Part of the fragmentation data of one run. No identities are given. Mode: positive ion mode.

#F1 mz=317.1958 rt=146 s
Product m/z, Relative intensity %
84.0144, 6
96.0155, 4
96.0516, 4
124.0496, 6
152.0842, 40
153.0874, 4
156.0792, 10
182.0608, 8
184.0766, 18
185.0802, 3
198.0934, 49
199.0962, 3
200.0737, 3
213.1423, 15
226.0906, 100
227.0942, 10
241.1391, 12
317.1953, 10

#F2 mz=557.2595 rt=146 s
Product m/z, Relative intensity %
155.0954, 5
172.1236, 14
254.0657, 8
262.0357, 8
280.0479, 13
318.1130, 8
319.0969, 25
320.1014, 5
337.1087, 11
390.1740, 5
407.2006, 27
408.1922, 16
409.1895, 4
425.2117, 100
426.2150, 29
427.2169, 4
539.2459, 10
557.2581, 67

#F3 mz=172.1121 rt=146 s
Product m/z, Relative intensity %
86.0685, 6
93.0293, 4
95.0210, 5
99.9720, 3
100.0833, 43
109.0363, 5
113.0327, 9
115.0305, 4
121.0005, 4
130.0515, 4
141.0261, 4
143.0547, 3
157.0524, 4
170.0605, 4
172.1118, 100

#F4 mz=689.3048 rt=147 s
Product m/z, Relative intensity %
172.1235, 9
280.0474, 5
318.1133, 5
319.0972, 11
337.1094, 6
407.2012, 16
408.1907, 8
425.2124, 100
426.2157, 29
427.2187, 5
503.2258, 5
521.2371, 6
539.2482, 5
557.2589, 53
558.2623, 19
653.2823, 7
671.2933, 6
689.3040, 44

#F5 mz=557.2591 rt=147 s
Product m/z, Relative intensity %
155.0956, 5
172.1232, 15
254.0664, 8
262.0354, 7
280.0478, 15
318.1130, 9
319.0976, 23
320.1001, 6
337.1089, 10
407.2008, 26
408.1913, 14
409.1906, 4
425.2119, 100
426.2154, 30
427.2194, 5
539.2475, 10
540.2437, 4
557.2581, 67

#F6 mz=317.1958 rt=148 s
Product m/z, Relative intensity %
94.9952, 6
96.0155, 7
110.0418, 4
124.0505, 4
129.0775, 4
138.0667, 5
152.0842, 28
156.0797, 13
182.0609, 9
184.0763, 21
198.0930, 45
199.0952, 4
213.1425, 19
226.0906, 100
227.0935, 11
241.1390, 12
298.1360, 6
317.1954, 10

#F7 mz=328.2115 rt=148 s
Product m/z, Relative intensity %
70.0332, 36
72.0496, 6
84.0514, 7
86.0666, 19
110.0441, 13
119.0224, 6
120.0553, 7
129.0771, 10
130.0408, 5
136.0516, 26
156.0553, 5
164.0713, 9
169.1122, 14
183.1294, 11
215.1220, 100
216.1250, 6
229.1386, 51
230.1407, 4

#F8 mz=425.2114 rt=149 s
Product m/z, Relative intensity %
155.0951, 9
172.1233, 12
236.0546, 12
254.0661, 16
262.0357, 66
263.0392, 12
264.0511, 9
264.1094, 9
280.0472, 100
281.0508, 19
318.1122, 18
319.0967, 75
320.1001, 18
337.1084, 19
351.1249, 8
407.2004, 43
408.1901, 25
425.2115, 84

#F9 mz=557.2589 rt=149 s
Product m/z, Relative intensity %
155.0955, 4
172.1235, 14
254.0662, 8
262.0357, 6
280.0473, 12
318.1128, 7
319.0971, 22
320.1002, 5
337.1089, 10
407.2007, 25
408.1917, 13
409.1901, 4
425.2119, 100
426.2153, 29
427.2181, 4
539.2478, 10
540.2467, 4
557.2584, 72

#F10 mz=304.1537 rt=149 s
Product m/z, Relative intensity %
72.0488, 4
86.0667, 5
98.0312, 4
110.0430, 6
128.0452, 4
129.0778, 4
130.0397, 15
132.0561, 44
133.0617, 5
142.0413, 10
144.0570, 35
159.0694, 100
160.0725, 11
170.0394, 20
185.0783, 4
188.0505, 8
287.1241, 5
302.1833, 4

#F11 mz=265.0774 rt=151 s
Product m/z, Relative intensity %
69.0009, 16
70.0331, 8
81.0032, 6
84.9985, 16
96.9998, 40
99.0148, 5
103.0264, 13
109.0013, 8
115.0127, 14
116.0441, 26
120.0549, 100
121.0588, 8
127.0132, 11
133.0246, 7
139.0158, 5
145.0258, 6
157.0275, 9
187.0411, 9

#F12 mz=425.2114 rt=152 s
Product m/z, Relative intensity %
236.0545, 7
254.0665, 9
261.0519, 7
262.0357, 70
263.0390, 14
264.1092, 18
280.0473, 100
281.0515, 20
318.1124, 20
319.0974, 73
320.1001, 17
337.1088, 14
341.1389, 13
389.1632, 10
390.1709, 8
407.2005, 20
408.1886, 15
425.2122, 33

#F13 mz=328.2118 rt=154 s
Product m/z, Relative intensity %
70.0334, 35
72.0494, 9
84.0513, 9
86.0664, 41
110.0439, 15
120.0552, 12
129.0768, 13
136.0509, 5
156.0545, 6
169.1123, 23
183.1289, 8
185.0798, 8
185.1445, 11
195.0677, 5
211.1277, 5
215.1209, 100
216.1237, 11
229.1388, 7

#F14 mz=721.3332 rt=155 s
Product m/z, Relative intensity %
86.0665, 11
171.0925, 10
187.0875, 14
201.1063, 14
213.1049, 10
215.1241, 12
229.1027, 14
243.1183, 10
244.1170, 11
254.0656, 16
425.2118, 100
426.2150, 29
457.2396, 13
557.2606, 45
558.2655, 18
718.3623, 14
719.3671, 14
721.3347, 26

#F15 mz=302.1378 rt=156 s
Product m/z, Relative intensity %
70.0326, 4
110.0450, 4
114.0281, 9
116.0444, 6
120.0553, 3
125.0458, 5
129.0773, 3
130.0400, 11
132.0564, 36
142.0419, 8
144.0566, 12
153.0796, 4
159.0695, 100
160.0728, 7
170.0387, 18
172.0562, 3
172.1116, 3
285.1105, 4

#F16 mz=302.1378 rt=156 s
Product m/z, Relative intensity %
70.0330, 4
86.0667, 3
110.0444, 3
114.0284, 9
116.0445, 7
125.0457, 3
129.0774, 3
130.0403, 13
132.0562, 34
133.0593, 3
142.0415, 8
144.0574, 10
153.0808, 3
159.0697, 100
160.0725, 8
170.0388, 19
172.0542, 3
285.1097, 4

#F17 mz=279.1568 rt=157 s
Product m/z, Relative intensity %
84.0503, 6
86.0663, 53
94.9947, 6
103.0266, 10
105.0420, 6
110.0452, 7
116.0445, 4
120.0549, 100
121.0572, 7
127.0070, 6
129.0757, 4
136.0521, 4
158.0387, 6
166.0638, 7
185.0777, 6
188.0515, 4
220.0796, 17
279.1562, 4

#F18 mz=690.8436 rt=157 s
Product m/z, Relative intensity %
227.0873, 19
243.1188, 19
256.1150, 11
312.1439, 11
346.1511, 47
347.1548, 19
371.1466, 10
407.2019, 20
425.2121, 100
426.2147, 25
490.2102, 38
491.2177, 10
557.2589, 62
558.2640, 17
653.2853, 10
687.3521, 13
688.3731, 17
689.3071, 86

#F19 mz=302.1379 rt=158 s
Product m/z, Relative intensity %
70.0334, 5
86.0667, 5
110.0443, 8
114.0281, 10
116.0439, 8
120.0546, 4
125.0451, 4
128.0461, 4
129.0768, 4
130.0401, 14
132.0561, 39
142.0422, 8
144.0571, 9
153.0791, 6
159.0695, 100
160.0724, 10
170.0389, 21
285.1092, 4

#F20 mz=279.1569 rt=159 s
Product m/z, Relative intensity %
69.0369, 6
70.0334, 6
84.0518, 5
86.0663, 100
87.0709, 4
94.9944, 4
98.0318, 4
107.0223, 5
110.0445, 7
120.0548, 84
121.0586, 6
129.0772, 9
131.0233, 5
132.0553, 4
158.0388, 8
166.0647, 14
192.0845, 4
220.0794, 5

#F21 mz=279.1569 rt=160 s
Product m/z, Relative intensity %
69.0376, 10
84.0507, 3
86.0664, 100
87.0694, 4
103.0255, 5
105.0437, 3
107.0221, 4
120.0548, 70
121.0576, 4
129.0775, 3
130.0384, 3
132.0566, 5
146.0373, 6
162.0765, 4
166.0647, 11
175.0511, 4
218.0649, 8
277.1476, 3

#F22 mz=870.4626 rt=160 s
Product m/z, Relative intensity %
129.0771, 7
181.0774, 8
199.0888, 6
226.1377, 18
252.1196, 9
262.1253, 6
270.1306, 5
359.1839, 46
360.1869, 8
397.2006, 5
423.2172, 10
430.2245, 6
441.2267, 6
494.2605, 13
628.3300, 15
629.3315, 7
702.3316, 8
870.4627, 100

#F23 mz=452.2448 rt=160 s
Product m/z, Relative intensity %
86.0664, 13
99.0272, 18
110.0438, 18
130.0250, 20
145.0376, 100
177.0128, 26
181.0408, 16
185.0777, 12
195.0248, 12
197.1099, 15
199.0527, 34
215.1216, 31
220.1201, 11
229.1376, 28
256.0789, 17
274.0905, 13
331.1768, 20
433.2127, 13

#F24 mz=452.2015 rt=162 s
Product m/z, Relative intensity %
70.0334, 14
86.0665, 13
99.0267, 32
110.0443, 19
120.0547, 18
127.0246, 12
129.0774, 11
130.0251, 45
136.0513, 16
143.0947, 10
145.0375, 100
153.0423, 19
177.0125, 32
181.0414, 12
185.0776, 10
199.0529, 37
215.1216, 12
229.1381, 14

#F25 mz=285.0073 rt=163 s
Product m/z, Relative intensity %
84.0501, 4
92.0201, 73
93.0239, 4
108.0170, 100
109.0201, 4
110.0349, 9
120.0552, 4
121.0578, 4
125.0209, 5
129.9911, 8
131.9883, 4
147.0329, 6
155.9888, 84
156.9909, 7
175.0997, 4
185.0793, 4
203.1003, 4
249.1053, 3

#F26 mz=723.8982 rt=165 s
Product m/z, Relative intensity %
70.0330, 4
129.0767, 5
143.0944, 8
171.0920, 12
187.0881, 100
188.0905, 10
229.1382, 7
231.0811, 4
259.0778, 5
300.1423, 6
325.2123, 7
355.1884, 10
429.1907, 7
470.2560, 6
664.4049, 4
720.4078, 6
721.4037, 5
722.3619, 5

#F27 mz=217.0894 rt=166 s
Product m/z, Relative intensity %
83.0184, 50
91.0247, 8
95.0579, 5
99.0166, 7
101.0316, 24
105.0423, 7
109.0738, 5
111.0169, 74
113.0320, 17
119.0585, 5
120.0540, 4
127.0505, 13
133.0760, 4
137.0359, 5
137.0713, 4
155.0477, 100
173.0596, 41
217.0873, 8

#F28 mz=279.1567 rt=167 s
Product m/z, Relative intensity %
86.0668, 30
99.0160, 4
103.0270, 9
110.0441, 9
120.0550, 100
121.0578, 9
125.9997, 4
127.0069, 6
130.0408, 5
144.0591, 3
155.0468, 9
162.0706, 3
166.0654, 6
173.0594, 11
174.0678, 3
185.0772, 8
191.0614, 3
217.0894, 6

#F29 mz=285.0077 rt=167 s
Product m/z, Relative intensity %
65.0059, 5
70.0326, 2
86.0667, 4
92.0201, 74
93.0235, 4
108.0171, 100
109.0205, 5
110.0337, 6
120.0288, 2
129.9912, 10
131.9886, 3
155.9886, 87
156.9927, 4
157.9836, 3

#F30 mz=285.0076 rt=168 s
Product m/z, Relative intensity %
65.0058, 3
80.0187, 3
92.0202, 74
93.0232, 4
108.0170, 100
109.0203, 4
110.0334, 6
129.9915, 13
131.9880, 3
155.9889, 97
156.9917, 6
157.9851, 4

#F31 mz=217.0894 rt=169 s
Product m/z, Relative intensity %
69.0004, 2
83.0187, 46
88.9932, 2
95.0572, 2
99.0154, 8
101.0316, 21
111.0172, 71
112.0232, 2
113.0328, 23
127.0504, 14
129.0292, 5
137.0352, 4
137.0719, 4
155.0480, 100
156.0534, 5
173.0599, 36
174.0639, 3
217.0898, 4

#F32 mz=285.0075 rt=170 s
Product m/z, Relative intensity %
65.0055, 4
70.0328, 2
92.0205, 74
93.0235, 4
94.9945, 6
108.0170, 100
109.0199, 6
110.0335, 8
113.0076, 2
129.9915, 11
131.9893, 3
155.9889, 80
156.9921, 3
157.9854, 4
267.1192, 2

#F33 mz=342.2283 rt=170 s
Product m/z, Relative intensity %
70.0329, 26
72.0491, 3
86.0667, 24
94.9947, 3
110.0451, 3
116.0442, 3
120.0542, 4
127.0063, 4
132.0772, 3
172.1127, 4
183.1290, 14
185.0772, 4
185.1441, 7
211.1261, 3
229.1379, 100
230.1409, 7
231.1477, 3
305.1395, 3

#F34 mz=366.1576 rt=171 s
Product m/z, Relative intensity %
120.0549, 6
125.9996, 25
127.0074, 24
170.0535, 14
173.1081, 5
185.0783, 100
186.0839, 25
187.0760, 5
227.1261, 5
229.0717, 39
230.0769, 8
233.0587, 11
265.1239, 8
292.1356, 17
293.1410, 8
322.1655, 17
322.6670, 5
351.1613, 10

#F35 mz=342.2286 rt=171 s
Product m/z, Relative intensity %
70.0329, 28
72.0490, 12
86.0667, 75
94.9959, 6
110.0450, 6
113.0087, 5
132.0776, 7
172.1135, 7
183.1294, 15
185.0767, 7
185.1448, 37
186.0832, 5
211.1245, 5
229.1381, 100
230.1407, 11
231.1529, 10
305.1368, 11
323.1502, 7

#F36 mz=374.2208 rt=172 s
Product m/z, Relative intensity %
86.0664, 100
110.0427, 17
116.0441, 24
120.0545, 49
129.0770, 26
130.0402, 19
132.0561, 18
132.0774, 20
143.0948, 36
157.1115, 16
159.0707, 21
171.0921, 19
172.1118, 56
185.0779, 21
197.1102, 19
215.1208, 32
243.1185, 23
356.2360, 21

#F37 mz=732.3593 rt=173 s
Product m/z, Relative intensity %
70.0322, 4
86.0674, 5
136.0511, 10
183.1296, 4
201.1033, 4
211.1262, 3
215.1214, 4
216.0815, 8
229.1377, 34
230.1416, 4
243.1182, 6
244.0770, 20
326.1964, 100
327.1999, 20
407.1486, 9
489.2651, 7
504.2082, 4
730.3969, 4

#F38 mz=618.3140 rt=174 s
Product m/z, Relative intensity %
70.0325, 17
86.0665, 22
116.0451, 15
159.0695, 17
185.0777, 14
197.1097, 14
201.1042, 14
215.1226, 23
229.1385, 82
233.1120, 14
243.1188, 15
265.1033, 20
326.1966, 100
327.1997, 21
393.9637, 14
477.9881, 24
540.0035, 71
558.0118, 23

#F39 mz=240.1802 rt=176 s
Product m/z, Relative intensity %
77.0069, 5
79.0238, 6
91.0254, 5
93.0410, 9
97.0366, 9
105.0433, 8
107.0215, 25
107.0576, 8
111.0522, 6
121.0394, 4
121.0750, 6
125.0343, 61
126.0384, 4
127.0074, 5
135.0928, 5
139.0513, 6
145.0775, 5
240.1799, 100

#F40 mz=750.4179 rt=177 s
Product m/z, Relative intensity %
86.0666, 23
110.0443, 43
129.0770, 18
136.0512, 18
215.1209, 28
226.1034, 17
229.1378, 50
243.1200, 17
263.1261, 18
286.1265, 15
326.1977, 15
395.1961, 28
423.1926, 100
424.1961, 27
536.2803, 62
537.2816, 19
748.4007, 19
750.4128, 42

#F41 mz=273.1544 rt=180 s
Product m/z, Relative intensity %
79.0228, 8
84.0512, 10
86.0666, 21
91.0246, 9
127.0073, 14
130.0414, 9
132.0752, 11
136.0508, 11
157.0790, 10
168.0602, 12
172.0921, 42
173.0987, 11
185.0797, 15
186.0866, 12
196.0949, 10
208.0934, 9
227.1587, 16
273.1544, 100

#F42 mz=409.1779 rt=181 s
Product m/z, Relative intensity %
120.0547, 26
125.9990, 18
127.0073, 18
136.0507, 12
170.0540, 10
185.0787, 100
186.0843, 25
187.0765, 6
229.0717, 44
230.0773, 13
233.0578, 8
249.1074, 8
292.1360, 16
293.1394, 8
365.1862, 28
365.6875, 11
406.2177, 6
407.2107, 10

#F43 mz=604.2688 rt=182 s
Product m/z, Relative intensity %
86.0667, 7
120.0542, 5
127.0072, 31
145.0198, 6
159.0693, 6
185.0777, 21
186.0853, 14
201.1045, 6
215.1214, 6
229.1014, 6
229.1383, 7
243.1185, 11
245.0437, 12
501.2031, 14
560.2769, 100
561.2806, 38
562.2816, 11
604.2667, 12

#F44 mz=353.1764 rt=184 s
Product m/z, Relative intensity %
154.0424, 15
156.0583, 15
167.0515, 11
168.0595, 32
184.0563, 11
197.0885, 6
221.0899, 7
235.1069, 9
236.1147, 12
237.1220, 10
249.1239, 6
253.1191, 13
254.1262, 23
255.1315, 6
267.1359, 8
295.1328, 6
335.1656, 19
353.1766, 100

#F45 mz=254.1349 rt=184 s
Product m/z, Relative intensity %
83.0549, 6
94.9952, 100
95.9984, 4
97.0729, 9
107.0596, 3
113.0080, 41
114.0098, 2
125.0706, 4
237.1072, 41
238.1106, 5

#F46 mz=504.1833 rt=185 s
Product m/z, Relative intensity %
86.0666, 4
120.0549, 6
127.0070, 5
136.0511, 6
152.9952, 6
159.0684, 3
183.1284, 3
185.0781, 100
186.0840, 22
187.0736, 5
229.0716, 3
229.1378, 11
230.0790, 4
401.1817, 6
460.2578, 56
461.2608, 18
462.2602, 5
504.1831, 52

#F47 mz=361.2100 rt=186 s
Product m/z, Relative intensity %
95.0315, 6
125.9994, 13
127.0068, 7
154.1111, 5
180.1293, 8
185.0783, 100
186.0826, 13
187.0747, 4
205.1520, 4
250.2126, 4
261.1819, 23
262.1855, 4
264.2294, 8
288.1816, 6
317.2184, 39
317.7204, 15
320.2587, 22
321.2625, 4

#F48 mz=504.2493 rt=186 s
Product m/z, Relative intensity %
120.0549, 2
125.9994, 3
127.0075, 5
136.0510, 2
185.0783, 100
186.0838, 20
187.0768, 5
229.0708, 3
229.1394, 3
230.0795, 3
401.1819, 7
460.2579, 43
461.2612, 13
462.2599, 3
504.2489, 14

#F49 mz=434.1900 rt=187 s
Product m/z, Relative intensity %
75.9900, 9
86.0664, 5
99.0521, 6
109.0742, 6
115.9899, 4
120.0545, 7
127.0864, 19
130.0245, 6
159.0617, 100
160.0649, 10
161.0581, 5
162.0001, 25
179.0276, 22
185.0786, 5
202.1070, 14
233.0425, 7
287.1295, 18
359.1540, 9

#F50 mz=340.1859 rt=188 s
Product m/z, Relative intensity %
110.0445, 15
125.9992, 15
127.0066, 6
156.0541, 7
185.0782, 100
186.0828, 17
220.1633, 6
266.1733, 6
276.1934, 26
277.1970, 6
295.1860, 29
295.6872, 7
318.1900, 17
318.6898, 5
322.2016, 27
323.1503, 5
323.2042, 5
340.1843, 10

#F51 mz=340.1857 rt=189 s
Product m/z, Relative intensity %
110.0441, 16
125.9994, 16
127.0065, 7
156.0547, 7
170.0536, 4
185.0783, 100
186.0831, 14
220.1637, 5
235.1639, 4
266.1726, 6
276.1940, 28
277.1976, 6
295.1862, 22
295.6874, 7
318.1893, 13
322.2019, 26
323.2065, 5
340.1863, 6

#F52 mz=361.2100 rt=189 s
Product m/z, Relative intensity %
95.0315, 7
125.9993, 12
127.0065, 8
154.1117, 5
180.1292, 8
185.0783, 100
186.0822, 14
187.0749, 4
205.1521, 3
250.2120, 4
261.1822, 21
262.1858, 4
264.2292, 7
288.1814, 7
317.2186, 45
317.7201, 16
320.2587, 22
321.2631, 4

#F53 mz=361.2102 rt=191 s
Product m/z, Relative intensity %
95.0315, 8
125.9994, 15
127.0069, 8
154.1114, 4
180.1294, 8
185.0783, 100
186.0830, 14
205.1514, 4
250.2135, 4
261.1818, 24
262.1848, 5
264.2302, 10
288.1819, 6
317.2187, 39
317.7204, 14
318.2206, 4
320.2587, 21
321.2631, 5

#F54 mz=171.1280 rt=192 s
Product m/z, Relative intensity %
72.0125, 100
73.0153, 2
83.0552, 25
89.0415, 16
100.0849, 2
171.1280, 19

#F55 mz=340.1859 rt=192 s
Product m/z, Relative intensity %
110.0441, 17
125.9990, 18
127.0070, 7
156.0546, 8
170.0531, 4
171.1283, 31
185.0782, 100
186.0831, 15
220.1640, 7
266.1718, 6
276.1938, 31
277.1958, 4
295.1860, 23
295.6867, 6
318.1895, 11
322.2018, 28
338.1278, 5
340.1877, 5

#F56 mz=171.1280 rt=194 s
Product m/z, Relative intensity %
72.0129, 100
73.0166, 5
77.0104, 3
81.0396, 5
83.0554, 12
89.0416, 12
95.0191, 5
100.0838, 16
115.0278, 11
121.9929, 5
123.0553, 3
128.0374, 4
129.0403, 3
141.0473, 5
145.0406, 3
153.0614, 3
155.0641, 2
171.1267, 21

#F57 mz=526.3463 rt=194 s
Product m/z, Relative intensity %
95.0317, 11
113.0442, 18
184.0543, 3
185.0779, 4
186.0867, 3
198.1039, 2
293.1974, 2
405.2678, 7
423.2790, 100
424.2827, 29
425.2840, 4
439.2754, 2
464.3428, 3
467.2700, 2
482.3546, 91
483.3582, 29
484.3612, 5
526.3463, 3

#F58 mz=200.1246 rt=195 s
Product m/z, Relative intensity %
157.0664, 13
158.0726, 3
184.0923, 100
185.0992, 60
186.1037, 6
200.1246, 65

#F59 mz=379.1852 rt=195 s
Product m/z, Relative intensity %
84.0141, 66
110.0439, 43
125.9991, 12
127.0071, 8
130.0249, 100
139.9924, 15
145.0375, 19
156.0542, 69
185.0780, 59
186.0829, 16
187.0743, 7
254.1386, 12
287.1475, 15
291.1405, 7
318.6642, 10
322.2026, 15
332.6981, 9
377.2216, 11

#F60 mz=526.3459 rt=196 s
Product m/z, Relative intensity %
95.0315, 10
113.0441, 13
139.0879, 3
151.0885, 3
154.1115, 4
198.1047, 6
293.1993, 6
405.2676, 26
406.2708, 7
423.2792, 100
424.2827, 29
425.2856, 4
464.3429, 10
465.3474, 3
482.3547, 97
483.3583, 29
484.3603, 5
526.3445, 3

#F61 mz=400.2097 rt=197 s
Product m/z, Relative intensity %
84.0142, 63
95.0321, 25
113.0444, 38
130.0251, 100
137.0720, 57
139.9931, 19
154.1113, 64
155.0842, 34
165.0706, 21
183.0812, 33
198.1052, 23
253.1665, 56
275.1636, 21
286.1738, 27
308.1710, 20
340.6957, 40
391.2888, 36
398.2460, 21

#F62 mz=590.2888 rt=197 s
Product m/z, Relative intensity %
125.9995, 3
127.0070, 4
185.0781, 100
186.0842, 28
187.0779, 4
229.0713, 4
230.0790, 6
546.2971, 56
547.3000, 20
548.2992, 5
590.2881, 24

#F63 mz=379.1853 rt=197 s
Product m/z, Relative intensity %
84.0142, 65
110.0440, 41
125.9993, 13
127.0064, 10
130.0250, 100
139.9924, 18
145.0368, 20
156.0545, 54
185.0782, 93
186.0839, 19
254.1394, 14
273.1494, 7
287.1466, 17
318.6644, 12
322.1536, 14
322.2008, 13
341.6660, 8
377.2246, 12

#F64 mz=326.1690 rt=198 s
Product m/z, Relative intensity %
94.9953, 28
95.0570, 8
113.0075, 19
125.9992, 18
127.0072, 33
155.0027, 9
170.0523, 8
185.0780, 100
186.0843, 40
229.0699, 8
230.0777, 13
239.0435, 17
257.0551, 26
275.0665, 36
292.2142, 11
295.1602, 8
307.0495, 8
310.2248, 15

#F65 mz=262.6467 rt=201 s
Product m/z, Relative intensity %
81.0393, 6
93.0411, 5
105.0426, 4
107.0584, 6
109.0735, 9
123.0915, 4
124.9917, 5
126.0008, 5
127.0071, 100
128.0094, 7
145.0515, 6
147.0933, 5
171.0015, 6
185.0777, 10
186.0865, 54
187.0892, 5
230.0789, 23
249.1265, 10

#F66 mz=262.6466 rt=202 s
Product m/z, Relative intensity %
81.0392, 6
91.0247, 6
93.0396, 5
107.0576, 5
109.0733, 7
124.9915, 5
125.9983, 9
127.0070, 100
128.0087, 5
133.0760, 5
170.0539, 5
185.0780, 25
186.0860, 50
187.0884, 5
230.0786, 20
239.1632, 24
249.1264, 6
254.1880, 7

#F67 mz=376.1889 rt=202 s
Product m/z, Relative intensity %
125.9991, 14
127.0070, 8
162.0693, 10
165.1057, 5
185.0780, 100
186.0835, 15
221.0935, 10
235.1117, 5
258.1725, 8
280.1708, 14
291.1400, 17
294.1885, 5
301.1312, 8
303.1608, 6
332.1974, 27
332.6979, 10
350.2157, 7
374.2252, 17

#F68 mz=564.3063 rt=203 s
Product m/z, Relative intensity %
164.9878, 4
185.0784, 7
186.0872, 4
335.2096, 9
359.2091, 4
365.0976, 7
459.2235, 10
461.2401, 42
462.2426, 13
475.2191, 23
476.2253, 6
477.2344, 100
478.2385, 29
479.2346, 7
505.2310, 5
518.3365, 4
562.2946, 20
564.3054, 18

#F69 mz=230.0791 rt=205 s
Product m/z, Relative intensity %
69.0239, 4
85.9775, 3
99.9930, 13
107.0570, 3
113.9985, 3
127.0068, 100
128.0151, 4
129.0435, 4
131.0611, 3
142.0558, 5
143.0019, 8
143.0614, 4
145.0777, 5
147.0932, 3
158.0523, 4
171.1164, 12
186.0870, 8
187.0921, 4

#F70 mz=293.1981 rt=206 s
Product m/z, Relative intensity %
81.0037, 6
95.0209, 10
105.0428, 11
120.0557, 8
127.0069, 9
130.0403, 14
131.0591, 7
132.0560, 99
133.0587, 14
150.0674, 6
151.0889, 100
152.0930, 8
158.1311, 6
159.0942, 7
173.0740, 6
178.0665, 6
185.0775, 8
186.0867, 6

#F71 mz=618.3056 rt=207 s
Product m/z, Relative intensity %
99.0523, 3
139.0875, 12
151.0891, 34
152.0929, 3
155.0841, 10
162.0000, 11
173.0970, 5
177.1067, 5
179.0282, 26
233.0429, 10
275.1876, 8
293.1987, 100
294.2025, 22
308.0800, 20
309.0823, 3
477.9857, 4
540.0030, 10
616.3119, 3

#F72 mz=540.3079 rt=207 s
Product m/z, Relative intensity %
127.0073, 16
139.0876, 9
145.0199, 8
185.0779, 11
293.1985, 5
419.2308, 10
421.2449, 5
437.2417, 100
438.2441, 30
439.2446, 8
453.2365, 4
481.2349, 5
494.3017, 6
496.3170, 84
497.3201, 29
498.3279, 19
499.3335, 4
540.3109, 4

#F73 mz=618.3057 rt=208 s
Product m/z, Relative intensity %
130.0248, 4
139.0877, 13
151.0889, 35
152.0931, 4
155.0841, 10
162.0004, 14
173.0966, 7
177.0121, 4
177.1073, 5
179.0282, 27
233.0431, 11
275.1872, 9
293.1985, 100
294.2021, 20
308.0791, 21
309.0825, 3
477.9842, 4
540.0026, 12

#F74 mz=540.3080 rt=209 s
Product m/z, Relative intensity %
127.0074, 20
145.0193, 11
185.0781, 18
186.0847, 8
293.1991, 9
419.2304, 14
420.2323, 4
421.2413, 4
435.2267, 6
437.2416, 100
438.2451, 29
439.2456, 8
478.3060, 6
481.2335, 6
494.3018, 7
496.3172, 92
497.3206, 31
498.3262, 18

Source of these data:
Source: Collybia cookei
MS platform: impact HD
Sample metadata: material: mushroom fruiting body tissue; extract: methanol; setting: wild collected, mushroom festival, rural
Dataset: Mount Pisgah Mushrooms 2019 Samples
